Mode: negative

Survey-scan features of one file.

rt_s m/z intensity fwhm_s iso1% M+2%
316 238.863 7.7e0 10 - -
316 609.148 7.1e0 7 - -
317 220.828 8.1e0 7 - -
318 250.946 1.9e1 5 - -
318 146.938 1.4e1 4 - -
318 174.864 9.1e0 7 - -
318 492.098 8.9e0 8 - -
319 177.862 6.1e0 10 - -
320 305.782 1.7e1 9 - -
320 190.886 1.3e1 31 - -
320 134.865 5.1e0 10 - -
321 180.852 1.5e1 9 - -
322 200.892 1.1e1 19 - -
322 402.805 5.1e0 10 - -
323 183.103 2.0e1 4 - -
324 137.009 1.6e1 22 - -
324 246.855 7.1e0 5 - -
324 344.856 7.1e0 12 - -
325 952.263 1.7e1 7 - -
326 220.833 1.1e1 10 - -
327 143.898 2.3e1 58 - -
327 801.220 1.9e1 4 - -
327 302.786 1.6e1 8 - -
327 178.845 1.5e1 10 - -
329 248.940 1.9e1 5 - -
329 861.159 5.1e0 9 - -
330 304.794 1.6e1 13 - -
330 102.943 1.2e1 5 - -
330 187.889 9.1e0 15 - -
331 735.280 1.1e1 6 - -
331 310.786 6.1e0 6 - -
334 250.942 2.1e1 15 - -
335 750.258 2.4e1 10 - -
335 878.115 2.2e1 5 59 -
335 703.230 2.1e1 7 - -
335 783.181 1.3e1 11 - -
335 818.140 9.3e0 9 - -
335 762.228 5.1e0 8 - -
335 202.900 5.1e0 9 - -
336 688.256 2.2e1 5 - -
336 308.782 1.8e1 5 - -
337 745.278 2.3e1 7 - -
337 115.922 1.3e1 10 - -
337 436.047 1.1e1 7 - -
337 218.822 9.1e0 5 - -
338 248.938 2.0e1 5 - -
338 305.786 1.6e1 10 - -
338 256.831 6.1e0 7 - -
339 163.891 1.0e1 10 - -
339 217.829 6.6e0 11 - -
341 260.828 1.2e1 20 - -
341 148.899 9.1e0 7 - -
341 243.855 4.1e0 10 - -
342 240.871 1.3e1 10 - -
342 304.790 1.1e1 10 - -
342 216.825 7.1e0 8 - -
343 247.938 1.8e1 9 - -
344 751.276 1.3e1 7 - -
345 146.938 1.1e1 12 - -
346 250.947 2.0e1 12 - -
346 199.095 1.4e1 8 - -
347 308.781 9.5e0 11 - -
347 188.884 7.1e0 5 - -
348 719.258 1.9e1 7 - -
348 102.952 1.5e1 8 - -
348 780.249 1.0e1 7 - -
348 753.235 8.1e0 7 - -
349 148.900 1.3e1 7 - -
349 747.248 1.3e1 5 - -
349 100.933 7.1e0 16 - -
350 142.896 1.6e1 20 - -
351 717.239 1.7e1 7 - -
351 117.928 6.1e0 7 - -
352 304.784 1.4e1 5 - -
353 785.227 1.3e1 9 - -
355 804.207 2.5e1 9 - -
355 1004.062 2.1e1 5 - -
355 934.085 1.7e1 6 - -
355 964.174 1.2e1 7 - -
355 200.890 1.2e1 6 - -
355 115.921 1.2e1 7 - -
356 916.086 2.5e1 8 - -
356 694.268 2.1e1 7 - -
356 143.900 1.6e1 10 - -
357 836.193 2.1e1 8 - -
357 949.230 1.4e1 5 - -
357 220.830 9.1e0 14 - -
360 248.937 1.8e1 10 - -
361 140.902 1.7e1 18 - -
361 264.814 7.6e0 4 - -
361 429.796 6.1e0 4 - -
361 217.829 5.1e0 9 - -
361 609.152 5.1e0 7 - -
362 148.904 1.2e1 6 - -
362 308.781 1.1e1 8 - -
362 220.830 9.1e0 14 - -
363 145.895 1.0e1 10 - -
364 140.898 1.7e1 19 - -
365 736.283 1.7e1 7 - -
365 115.923 1.4e1 20 - -
365 142.892 1.3e1 11 - -
365 102.964 5.1e0 11 - -
366 103.920 8.1e0 8 - -
368 174.863 1.0e1 8 - -
368 146.941 1.0e1 9 - -
368 117.931 8.4e0 6 - -
369 242.862 6.1e0 7 - -
369 1014.417 3.0e0 9 - -
370 246.934 1.9e1 21 - -
370 102.949 1.8e1 19 - -
370 496.709 8.1e0 8 - -
371 561.328 7.1e0 10 - -
371 307.776 6.0e0 7 - -
372 320.842 3.0e0 6 - -
373 543.333 4.9e0 6 - -
373 691.277 4.1e0 9 - -
374 310.780 8.1e0 6 - -
375 137.008 1.4e1 7 - -
375 247.940 8.1e0 10 - -
375 747.287 6.8e0 5 - -
375 410.764 5.1e0 8 - -
375 259.833 5.1e0 10 - -
376 200.899 1.6e1 8 - -
376 688.635 3.0e0 9 - -
377 190.885 1.3e1 9 - -
377 751.317 1.0e1 7 - -
377 136.891 4.1e0 7 - -
378 436.051 9.1e0 8 - -
378 245.810 4.1e0 7 - -
381 148.901 2.0e1 17 - -
381 250.942 1.8e1 26 - -
381 145.898 1.3e1 15 - -
382 214.830 7.1e0 12 - -
383 179.111 2.0e1 5 - -
383 142.894 1.7e1 16 - -
383 744.203 1.7e1 7 - -
383 686.273 1.5e1 12 - -
383 262.821 9.5e0 11 - -
383 101.971 8.1e0 14 - -
384 1468.558 8.1e0 9 - -
385 216.826 7.1e0 14 - -
385 444.711 4.1e0 8 - -
386 302.780 1.3e1 7 - -
386 246.857 1.2e1 8 - -
386 1467.579 1.2e1 7 - -
386 470.728 4.1e0 13 - -
387 180.844 1.1e1 8 - -
387 146.943 1.0e1 7 - -
387 184.888 9.1e0 6 - -
387 259.823 9.1e0 10 - -
387 691.256 7.1e0 10 - -
389 144.895 2.1e1 8 - -
389 117.930 1.1e1 13 - -
390 143.899 2.0e1 29 - -
390 436.043 8.1e0 4 - -
390 320.748 5.3e0 9 - -
392 508.218 1.2e1 4 - -
392 202.892 9.4e0 6 - -
394 145.898 2.1e1 7 - -
394 140.898 1.8e1 18 - -
394 189.894 5.1e0 10 - -
394 449.661 3.0e0 7 - -
395 304.786 1.8e1 14 - -
396 732.273 1.0e1 6 - -
398 248.936 1.7e1 11 - -
398 583.135 1.1e1 7 - -
399 144.897 2.1e1 7 - -
399 585.154 1.4e1 7 - -
399 117.927 6.1e0 5 - -
399 114.933 5.1e0 12 - -
399 208.866 3.0e0 10 - -
400 187.887 9.1e0 16 - -
400 158.939 4.1e0 8 - -
401 143.900 1.6e1 4 - -
402 256.824 1.3e1 5 - -
403 102.950 2.4e1 9 - -
403 247.938 1.0e1 13 - -
403 436.032 8.1e0 14 - -
403 146.939 8.0e0 13 - -
404 304.791 1.4e1 6 - -
404 307.793 1.2e1 13 - -
405 140.901 1.7e1 12 - -
405 340.848 9.9e0 14 - -
406 250.942 1.5e1 7 - -
406 184.892 8.7e0 17 - -
406 192.893 8.6e0 9 - -
406 316.870 8.1e0 7 - -
406 261.829 7.1e0 6 - -
407 103.923 7.1e0 9 - -
408 188.888 1.1e1 9 - -
408 189.886 5.6e0 10 - -
409 246.936 1.5e1 16 - -
409 320.758 7.1e0 9 - -
409 495.209 6.0e0 6 - -
410 248.942 1.2e1 7 - -
410 240.866 1.1e1 6 - -
410 256.819 1.0e1 9 - -
411 142.896 1.5e1 8 - -
411 308.789 1.3e1 14 - -
411 186.889 8.1e0 7 - -
